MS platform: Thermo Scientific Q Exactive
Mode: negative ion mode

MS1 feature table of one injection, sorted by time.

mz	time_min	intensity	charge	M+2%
310.935	5.97	6.1e4	-	-
306.027	5.97	2.1e4	-	-
112.004	5.97	2.0e4	-	-
88.012	5.97	1.9e4	-	-
148.950	5.97	1.9e4	-	-
88.998	5.97	1.9e4	-	-
137.072	5.97	1.6e4	-	-
225.024	5.97	1.4e4	-	-
387.026	5.98	5.6e4	-	-
130.051	5.98	5.2e4	-	-
400.868	5.98	3.1e4	-	-
286.916	5.99	2.6e4	-	-
154.942	5.99	2.5e4	-	-
227.129	5.99	2.2e4	-	-
167.046	5.99	1.8e4	-	-
287.150	5.99	1.7e4	-	-
247.082	5.99	1.4e4	-	-
187.134	5.99	1.4e4	-	-
143.023	6.00	3.7e4	-	-
450.980	6.00	2.2e4	-	-
141.921	6.00	1.9e4	-	-
260.122	6.00	1.8e4	-	-
163.046	6.00	1.7e4	-	-
90.971	6.00	1.7e4	-	-
299.150	6.00	1.6e4	-	-
326.188	6.00	1.6e4	-	-
379.881	6.00	1.4e4	-	-
85.974	6.01	3.2e4	-	-
179.035	6.01	2.0e4	-	-
361.187	6.01	1.5e4	-	-
140.036	6.01	1.4e4	-	-
142.925	6.01	1.4e4	-	-
123.035	6.02	2.4e4	-	-
182.009	6.02	1.7e4	-	-
375.202	6.02	1.5e4	-	-
115.004	6.03	1.4e5	-	-
144.024	6.03	2.0e4	-	-
225.113	6.03	1.9e4	-	-
83.001	6.04	4.2e4	-	-
85.974	6.04	2.6e4	-	-
109.030	6.04	1.9e4	-	-
245.984	6.04	1.5e4	-	-
148.906	6.05	8.4e4	-	-
440.886	6.05	1.9e4	-	-
148.950	6.05	1.7e4	-	-
129.006	6.05	1.4e4	-	-
94.972	6.06	6.7e4	-	-
158.082	6.06	4.4e4	-	-
93.009	6.06	1.5e4	-	-
124.905	6.06	1.5e4	-	-
76.012	6.07	2.1e4	-	-
161.885	6.07	2.1e4	-	-
183.037	6.07	1.6e4	-	-
139.023	6.07	1.6e4	-	-
118.994	6.09	5.8e4	-	-
430.390	6.09	2.3e4	-	-
273.917	6.09	1.9e4	-	-
307.140	6.09	1.9e4	-	-
153.092	6.09	1.7e4	-	-
120.020	6.09	1.7e4	-	-
347.171	6.09	1.7e4	-	-
188.905	6.10	2.0e4	-	-
92.025	6.10	1.9e4	-	-
155.108	6.10	1.8e4	-	-
148.906	6.11	9.6e4	-	-
179.919	6.11	4.9e4	-	-
83.001	6.11	4.6e4	-	-
163.908	6.11	2.2e4	-	-
225.062	6.11	2.2e4	-	-
168.066	6.11	1.9e4	-	-
126.936	6.11	1.5e4	-	-
329.161	6.11	1.4e4	-	-
120.988	6.12	3.4e4	-	-
310.878	6.12	1.4e4	-	-
272.922	6.13	2.6e4	-	-
105.955	6.14	6.9e4	-	-
123.035	6.14	2.4e4	-	-
106.024	6.15	3.0e4	-	-
181.917	6.15	2.5e4	-	-
119.077	6.16	5.8e4	-	-
114.936	6.17	1.3e5	-	-
121.039	6.17	4.8e4	-	-
154.087	6.17	1.8e4	-	-
421.002	6.17	1.6e4	-	-
222.915	6.17	1.6e4	-	-
381.009	6.18	4.4e4	-	-
150.921	6.18	2.8e4	-	-
90.971	6.18	2.1e4	-	-
72.009	6.18	1.6e4	-	-
163.988	6.18	1.4e4	-	-
215.010	6.19	1.5e4	-	-
204.970	6.20	1.6e5	-	-
203.030	6.20	2.1e4	-	-
102.028	6.20	1.5e4	-	-
118.994	6.21	5.2e4	-	-
85.974	6.21	2.5e4	-	-
139.051	6.21	1.6e4	-	-
299.150	6.21	1.6e4	-	-
155.046	6.21	1.5e4	-	-
294.179	6.21	1.5e4	-	-
172.062	6.21	1.5e4	-	-
213.113	6.21	1.4e4	-	-
114.936	6.22	1.3e5	-	-
105.955	6.22	7.6e4	-	-
312.172	6.22	2.2e4	-	-
86.025	6.22	2.0e4	-	-
93.009	6.22	2.0e4	-	-
169.849	6.22	1.8e4	-	-
109.030	6.22	1.7e4	-	-
140.962	6.23	7.3e4	-	-
100.926	6.23	4.4e4	-	-
268.924	6.23	3.1e4	-	-
362.960	6.23	2.0e4	-	-
430.390	6.23	1.6e4	-	-
166.023	6.23	1.4e4	-	-
241.217	6.23	1.4e4	-	-
260.122	6.24	1.9e4	-	-
361.187	6.24	1.9e4	-	-
213.186	6.24	1.8e4	-	-
421.002	6.24	1.7e4	-	-
216.096	6.24	1.4e4	-	-
197.049	6.25	1.7e4	-	-
315.181	6.25	1.5e4	-	-
122.025	6.26	3.8e4	-	-
186.085	6.26	1.8e4	-	-
119.076	6.27	5.8e4	-	-
141.041	6.27	2.7e4	-	-
227.129	6.27	1.9e4	-	-
114.936	6.29	1.4e5	-	-
86.025	6.29	2.8e4	-	-
463.012	6.29	2.3e4	-	-
450.980	6.29	1.9e4	-	-
245.139	6.29	1.5e4	-	-
118.993	6.30	5.4e4	-	-
219.007	6.30	4.0e4	-	-
365.031	6.30	1.7e4	-	-
179.056	6.30	1.7e4	-	-
247.984	6.30	1.7e4	-	-
105.955	6.31	6.7e4	-	-
218.999	6.31	2.3e4	-	-
245.984	6.31	1.5e4	-	-
125.043	6.32	3.2e4	-	-
300.009	6.32	2.1e4	-	-
321.155	6.32	1.9e4	-	-
247.937	6.32	1.6e4	-	-
202.026	6.33	8.8e4	-	-
356.904	6.33	2.7e4	-	-
92.025	6.33	1.8e4	-	-
201.983	6.33	1.8e4	-	-
95.976	6.33	1.6e4	-	-
299.259	6.33	1.4e4	-	-
203.023	6.34	9.7e4	-	-
121.039	6.34	4.3e4	-	-
122.025	6.34	4.2e4	-	-
142.925	6.34	2.0e4	-	-
124.905	6.34	1.7e4	-	-
167.046	6.34	1.6e4	-	-
116.072	6.34	1.6e4	-	-
182.922	6.35	1.1e5	-	-
118.994	6.35	5.6e4	-	-
338.999	6.35	4.3e4	-	-
200.101	6.35	1.7e4	-	-
154.051	6.35	1.7e4	-	-
163.046	6.35	1.7e4	-	-
123.035	6.35	1.7e4	-	-
130.087	6.35	1.5e4	-	-
159.030	6.35	1.5e4	-	-
105.955	6.36	8.1e4	-	-
283.028	6.36	4.9e4	-	-
156.912	6.36	4.3e4	-	-
156.067	6.36	2.2e4	-	-
137.072	6.36	1.8e4	-	-
215.010	6.36	1.6e4	-	-
128.939	6.36	1.4e4	-	-
157.054	6.36	1.4e4	-	-
148.906	6.37	8.6e4	-	-
217.105	6.37	3.0e4	-	-
83.050	6.37	2.1e4	-	-
123.009	6.37	1.5e4	-	-
163.988	6.37	1.5e4	-	-
177.040	6.37	1.5e4	-	-
158.910	6.37	1.4e4	-	-
322.967	6.38	2.9e4	-	-
140.036	6.38	1.9e4	-	-
427.018	6.38	1.8e4	-	-
139.015	6.38	1.8e4	-	-
236.980	6.38	1.8e4	-	-
204.970	6.39	1.5e5	-	-
226.801	6.39	3.8e4	-	-
154.087	6.39	1.6e4	-	-
93.009	6.40	1.6e4	-	-
148.906	6.41	8.6e4	-	-
141.921	6.41	2.3e4	-	-
271.119	6.41	2.0e4	-	-
186.085	6.41	1.9e4	-	-
245.139	6.41	1.6e4	-	-
346.928	6.41	1.6e4	-	-
102.028	6.41	1.5e4	-	-
74.024	6.41	1.5e4	-	-
157.006	6.41	1.4e4	-	-
